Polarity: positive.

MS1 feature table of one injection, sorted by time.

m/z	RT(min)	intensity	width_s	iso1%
282.652	6.47	4.9e3	3	-
251.152	6.47	4.7e3	3	-
331.125	6.47	4.7e3	4	-
435.228	6.47	4.1e3	2	-
725.554	6.47	4.1e3	5	48
628.288	6.47	3.7e3	3	-
508.284	6.47	3.3e3	3	-
438.678	6.48	3.9e4	3	20
504.344	6.48	3.8e4	3	24
266.284	6.48	2.4e4	3	19
457.271	6.48	2.1e4	2	49
438.781	6.48	1.6e4	2	-
456.220	6.48	1.5e4	4	-
289.658	6.48	1.1e4	4	38
279.092	6.48	1.0e4	67	-
420.285	6.48	8.1e3	3	-
506.274	6.48	7.9e3	4	46
439.793	6.48	6.9e3	1	-
913.530	6.48	6.6e3	2	44
451.212	6.48	5.4e3	3	-
364.260	6.48	4.9e3	3	23
780.550	6.48	4.5e3	5	51
783.566	6.48	4.2e3	5	-
476.746	6.48	3.8e3	3	-
552.321	6.48	3.7e3	3	69
260.658	6.48	1.5e4	4	-
456.216	6.48	1.5e4	3	-
257.601	6.48	9.2e3	3	-
539.240	6.48	8.3e3	4	21
247.630	6.48	6.8e3	3	21
810.597	6.48	4.8e3	8	41
479.205	6.48	4.2e3	4	-
515.358	6.48	3.9e3	12	-
704.575	6.48	3.7e3	11	-
503.326	6.49	5.6e3	1	-
564.299	6.50	4.7e3	3	33
525.302	6.50	3.2e3	2	-
298.043	6.51	3.0e4	2	-
284.296	6.51	2.4e4	2	-
241.980	6.51	1.4e4	3	-
188.919	6.51	1.2e4	1	-
318.878	6.51	1.1e4	1	-
101.950	6.51	1.1e4	1	-
231.908	6.51	9.2e3	15	-
280.097	6.51	8.2e3	2	-
77.038	6.51	3.8e3	3	-
704.569	6.52	4.3e3	3	-
502.289	6.52	1.3e4	3	-
572.370	6.52	9.3e3	3	34
518.256	6.52	9.2e3	3	-
481.313	6.53	2.5e4	2	-
300.992	6.53	9.6e3	4	18
289.661	6.54	3.3e3	3	33
406.273	6.55	1.3e4	3	-
281.158	6.55	1.1e4	3	-
383.406	6.55	7.4e3	2	-
399.179	6.55	1.1e4	3	-
508.303	6.55	4.6e3	3	-
468.307	6.55	3.7e3	5	23
411.093	6.56	2.5e4	3	34
371.101	6.56	4.1e3	3	-
355.068	6.56	3.9e3	3	39
301.141	6.56	5.9e3	5	20
184.985	6.57	5.7e3	17	-
342.337	6.57	3.5e3	3	-
255.945	6.57	8.3e3	28	-
510.355	6.58	2.4e4	5	23
274.656	6.58	5.2e3	5	-
326.378	6.59	6.1e3	3	23
279.096	6.59	9.1e3	2	-
824.533	6.61	3.6e3	3	42
406.267	6.61	5.1e3	5	-
252.136	6.62	6.5e3	3	-
459.219	6.62	2.2e4	4	18
502.261	6.62	1.7e4	4	23
464.536	6.62	1.6e4	3	-
482.231	6.62	4.6e3	4	-
292.300	6.62	4.2e3	4	25
243.647	6.62	4.0e3	2	-
565.255	6.62	3.3e3	4	-
486.295	6.63	2.7e4	4	20
358.367	6.63	2.2e4	3	25
273.667	6.63	1.1e4	3	-
530.359	6.63	4.8e3	3	31
482.237	6.63	4.4e3	5	-
443.251	6.63	3.5e3	4	-
508.375	6.63	5.0e4	3	23
780.510	6.64	6.5e3	2	45
570.353	6.64	5.5e3	2	25
548.373	6.64	4.4e4	3	25
506.360	6.64	1.2e4	3	26
293.662	6.64	1.0e4	3	34
780.521	6.64	6.0e3	4	-
229.142	6.65	4.8e3	4	-
261.127	6.65	3.3e3	3	-
468.310	6.65	4.7e4	3	19
450.295	6.65	8.1e3	4	20
490.287	6.65	5.6e3	3	23
301.076	6.65	3.9e3	5	-
736.482	6.66	9.5e3	3	33
368.352	6.66	5.0e3	3	-
272.936	6.67	5.0e3	1	-
400.303	6.67	3.4e3	2	-
274.656	6.68	1.9e4	3	28
594.305	6.68	5.0e3	3	36
283.661	6.68	3.5e3	3	-
272.933	6.69	4.9e3	2	-
603.533	6.69	4.5e3	61	-
371.269	6.70	1.3e4	10	-
692.458	6.70	8.0e3	3	35
305.268	6.71	1.2e4	3	18
350.325	6.71	8.4e3	3	18
354.283	6.71	3.3e3	8	-
486.294	6.72	2.5e4	4	21
464.536	6.72	1.5e4	3	-
502.261	6.72	1.5e4	4	-
542.438	6.72	9.0e3	3	35
228.229	6.72	4.9e3	3	-
292.301	6.72	4.3e3	4	-
756.553	6.72	3.7e3	10	-
459.218	6.72	1.8e4	4	19
542.444	6.72	9.9e3	3	32
648.429	6.72	6.3e3	3	38
245.635	6.72	3.5e3	4	-
443.248	6.72	3.4e3	3	-
243.644	6.72	3.3e3	4	-
452.313	6.73	4.2e4	5	19
251.636	6.73	2.1e4	3	28
678.479	6.73	4.3e3	6	39
482.237	6.73	4.2e3	3	-
506.361	6.74	8.9e3	4	25
100.510	6.74	3.5e3	18	-
398.767	6.74	3.3e3	8	-
217.107	6.75	5.6e3	5	-
634.452	6.75	5.4e3	4	32
474.296	6.75	3.6e3	5	-
156.041	6.76	4.9e3	30	16
590.427	6.76	6.2e3	5	-
604.410	6.77	6.4e3	4	33
354.289	6.77	3.3e3	2	-
229.139	6.77	4.8e3	8	-
261.130	6.77	3.9e3	8	-
494.320	6.78	5.5e3	6	19
546.399	6.78	6.0e3	5	39
490.326	6.79	1.9e4	3	24
490.331	6.80	1.9e4	3	24
560.380	6.80	5.2e3	4	33
665.462	6.80	6.0e3	6	25
272.933	6.80	4.6e3	14	-
502.376	6.80	4.2e3	6	31
502.370	6.81	4.9e3	4	27
536.370	6.81	3.7e3	5	-
463.302	6.82	3.9e3	5	-
375.248	6.83	5.3e3	3	-
419.278	6.83	4.8e3	5	-
437.195	6.83	3.3e3	19	-
360.362	6.84	7.8e3	3	26
430.386	6.85	6.7e3	3	-
490.259	6.85	6.6e3	2	-
516.356	6.85	4.8e3	3	31
474.293	6.85	1.4e4	3	21
245.635	6.85	1.1e4	3	26
447.218	6.85	4.9e3	3	18
428.373	6.86	2.7e4	3	28
722.515	6.86	4.2e3	4	54
574.386	6.86	3.4e3	3	-
496.372	6.86	3.3e3	3	-
665.471	6.87	5.8e3	4	-
260.638	6.87	8.4e3	3	-
494.357	6.87	5.9e3	2	27
482.323	6.88	5.9e4	3	21
341.305	6.88	3.7e4	3	21
504.307	6.88	1.0e4	3	-
520.277	6.88	5.2e3	3	-
477.228	6.88	3.7e3	3	-
104.106	6.90	1.4e4	3	7
115.963	6.90	7.6e3	178	-
454.388	6.90	6.4e3	3	32
281.662	6.91	1.3e4	3	31
546.353	6.91	1.2e4	3	30
490.330	6.91	3.8e3	4	-
608.324	6.91	3.5e3	3	-
421.272	6.92	6.0e3	7	-
312.363	6.93	6.7e3	3	22
217.104	6.94	6.4e3	12	-
472.358	6.94	3.3e3	11	-
400.378	6.95	2.8e4	3	24
361.234	6.95	1.5e4	37	-
413.273	6.96	5.3e3	5	-
478.327	6.97	9.6e3	8	-
309.206	6.97	4.7e3	3	-
297.240	6.97	3.5e3	5	24
337.104	6.98	4.5e3	54	-
362.243	6.98	3.8e3	3	-
354.285	6.98	4.4e3	17	-
133.063	6.98	4.3e3	42	-
229.139	6.99	5.1e3	15	-
628.381	7.00	4.5e3	4	33
441.187	7.00	1.3e4	3	21
425.426	7.00	7.0e3	2	-
198.941	7.01	1.3e4	2	-
321.212	7.01	1.3e4	1	-
231.909	7.01	8.5e3	2	-
101.949	7.01	7.5e3	1	-
255.945	7.01	6.1e3	3	-
100.112	7.01	5.2e3	2	-
329.158	7.02	3.9e3	3	-
725.554	7.02	2.7e4	3	37
783.567	7.02	2.1e4	4	-
566.277	7.02	1.5e4	3	33
448.290	7.02	1.1e4	3	-
421.270	7.02	9.2e3	27	-
781.551	7.02	7.4e3	4	-
867.540	7.02	6.3e3	4	53
588.257	7.02	6.1e3	3	-
778.535	7.02	5.4e3	4	42
399.217	7.02	5.0e3	2	-
403.231	7.02	4.8e3	3	-
754.528	7.02	4.6e3	4	32
804.549	7.02	4.5e3	3	38
279.612	7.02	3.9e3	3	-
620.196	7.02	3.2e3	4	-
477.229	7.03	4.5e4	3	-
482.721	7.03	3.9e4	3	-
501.298	7.03	3.0e4	3	48
269.643	7.03	1.8e4	4	26
538.243	7.03	1.5e4	3	28
310.309	7.03	1.4e4	3	22
518.256	7.03	1.1e4	4	-
273.163	7.03	7.7e3	2	-
500.242	7.03	6.6e3	4	-
583.266	7.03	5.9e3	3	24
290.138	7.03	5.3e3	3	-
494.316	7.03	4.9e3	26	-
502.295	7.03	4.7e3	3	-
828.547	7.03	4.0e3	2	47
443.251	7.03	3.9e3	53	-
605.249	7.03	3.4e3	3	-
493.808	7.03	3.4e3	2	-
512.283	7.03	3.4e3	3	76
529.257	7.03	3.3e3	3	-
261.140	7.03	2.9e4	3	-
482.837	7.03	1.6e4	2	41
461.263	7.03	1.5e4	3	24
520.769	7.03	4.9e3	2	-
504.537	7.03	4.8e3	2	-
302.614	7.03	4.7e3	4	-
413.265	7.03	3.9e3	2	-
807.570	7.03	3.7e3	10	-
522.318	7.05	3.9e4	3	50
514.333	7.05	6.7e3	3	61
541.291	7.05	5.1e3	2	49
524.785	7.05	5.2e4	3	21
562.327	7.05	4.8e4	3	26
546.593	7.05	4.6e4	3	4
487.278	7.05	3.7e4	3	-
524.903	7.05	2.8e4	2	51
631.328	7.05	1.9e4	3	25
646.280	7.05	1.0e4	3	58
526.023	7.05	1.0e4	2	-
184.072	7.05	7.6e3	3	-
530.376	7.05	6.2e3	3	-
546.774	7.05	6.2e3	2	-
294.187	7.05	5.9e3	3	44
311.163	7.05	4.3e3	3	-
370.362	7.05	4.1e3	4	-
177.955	7.05	3.5e3	6	-
531.307	7.05	3.3e3	2	-
608.323	7.06	4.2e4	3	30
543.344	7.06	2.4e4	3	54
506.360	7.06	2.0e4	3	24
323.638	7.06	1.1e4	3	20
625.312	7.06	1.0e4	3	-
592.346	7.06	7.3e3	3	45
614.341	7.06	6.0e3	3	-
552.333	7.06	4.1e3	3	57
630.304	7.06	3.7e3	3	-
554.335	7.06	3.3e3	3	84
282.673	7.06	1.1e4	3	-
626.303	7.06	5.3e3	3	28
332.628	7.06	5.1e3	4	-
315.650	7.06	4.9e3	3	39
303.192	7.06	4.4e3	3	52
291.681	7.06	3.8e3	3	-
290.669	7.07	2.3e4	3	24
427.308	7.07	4.0e3	4	-
117.959	7.07	3.7e3	146	-
600.403	7.07	3.2e3	3	-
229.143	7.08	4.7e3	5	-
412.777	7.09	3.9e3	65	-
413.785	7.09	3.7e3	55	-
705.576	7.09	3.4e3	5	-
229.139	7.09	5.2e3	3	-
570.470	7.11	7.7e3	3	33
371.265	7.12	9.8e3	50	50
724.532	7.12	5.7e3	5	-
184.001	7.13	5.3e3	7	-
297.239	7.13	4.7e3	2	-
441.297	7.13	4.2e3	3	-
508.340	7.13	3.0e4	3	22
125.082	7.13	8.1e3	3	-
400.274	7.13	5.1e3	9	-
709.496	7.13	3.5e3	7	-
357.136	7.13	3.3e3	10	-
530.323	7.14	4.2e3	3	28
398.761	7.14	4.5e3	58	-
572.365	7.15	8.3e3	3	30
294.670	7.15	6.6e3	3	31
705.576	7.15	3.9e3	2	-
550.387	7.15	5.2e4	3	25
472.364	7.15	4.3e3	8	-
450.308	7.16	6.1e3	3	-
478.328	7.16	7.9e3	10	-
359.237	7.16	3.5e3	7	-
437.198	7.17	4.0e3	4	-
575.502	7.17	3.6e3	13	-
706.527	7.17	5.6e3	4	-
437.193	7.17	4.2e3	21	-
354.282	7.17	4.1e3	10	-
628.537	7.17	3.6e3	37	-
362.237	7.18	4.1e3	46	-
225.911	7.18	9.6e3	57	-
399.769	7.19	1.1e4	68	-
485.113	7.19	3.5e3	3	-
357.141	7.20	4.0e3	4	-
341.178	7.20	2.6e4	2	18
359.150	7.20	7.1e3	2	23
285.221	7.20	6.5e3	3	23
325.198	7.21	4.8e3	3	-
383.277	7.21	3.4e3	16	-
589.251	7.21	3.4e3	4	-
832.578	7.22	1.0e4	9	-
735.415	7.22	8.6e3	3	44
265.166	7.22	6.7e3	3	29
388.391	7.22	5.6e3	3	32
854.564	7.22	5.4e3	4	51
479.244	7.22	3.4e3	3	-
294.315	7.22	5.7e4	3	19
485.302	7.22	4.9e4	3	49
522.248	7.22	2.6e4	3	27
809.582	7.22	1.7e4	4	-
778.535	7.22	1.4e4	4	39
484.249	7.22	1.4e4	3	-
448.317	7.22	1.4e4	3	-
467.938	7.22	1.2e4	3	-
969.596	7.22	1.2e4	2	47
754.532	7.22	1.0e4	4	30
807.578	7.22	8.2e3	3	-
567.270	7.22	8.1e3	4	32
931.648	7.22	6.2e3	3	53
282.140	7.22	6.1e3	4	-
895.570	7.22	4.0e3	3	-
513.263	7.22	3.9e3	3	66
604.196	7.22	3.6e3	4	39
563.281	7.22	3.4e3	4	-
741.531	7.22	3.3e3	4	-
466.829	7.23	5.9e4	3	43
461.234	7.23	4.6e4	3	21
780.550	7.23	4.5e4	4	38
445.268	7.23	2.3e4	3	21
312.324	7.23	1.7e4	3	22
867.538	7.23	1.5e4	3	42
550.282	7.23	1.4e4	3	38
488.538	7.23	1.3e4	3	-
804.548	7.23	1.2e4	4	35
392.289	7.23	9.8e3	3	23
253.655	7.23	9.8e3	2	-
534.302	7.23	9.4e3	4	34
502.260	7.23	8.8e3	4	19
477.316	7.23	8.4e3	3	56
753.519	7.23	8.1e3	5	-
865.526	7.23	6.0e3	3	46
463.263	7.23	5.9e3	4	34
244.651	7.23	5.0e3	3	-
893.559	7.23	4.8e3	3	47
812.607	7.23	4.8e3	11	-
504.778	7.23	4.7e3	3	27
546.347	7.23	4.5e3	4	-
423.286	7.23	4.3e3	3	-
953.618	7.23	4.1e3	2	56
507.239	7.23	3.8e3	4	-
632.427	7.23	3.7e3	4	71
987.564	7.23	3.6e3	3	56
525.248	7.23	3.6e3	3	-
975.606	7.23	3.3e3	3	50
798.538	7.24	7.4e3	4	-
572.261	7.24	6.9e3	4	30
705.581	7.24	5.4e3	16	-
768.575	7.24	4.8e3	6	35
530.359	7.24	4.1e4	3	22
530.354	7.25	3.6e4	2	25
456.404	7.25	1.9e4	3	28
274.168	7.25	4.4e3	3	-
282.635	7.25	3.8e3	6	-
273.663	7.25	6.6e3	3	-
548.295	7.26	5.1e3	12	27
526.313	7.26	2.0e4	9	24
104.106	7.26	1.3e4	3	-
341.304	7.26	5.0e3	12	-
445.120	7.26	4.8e3	3	-
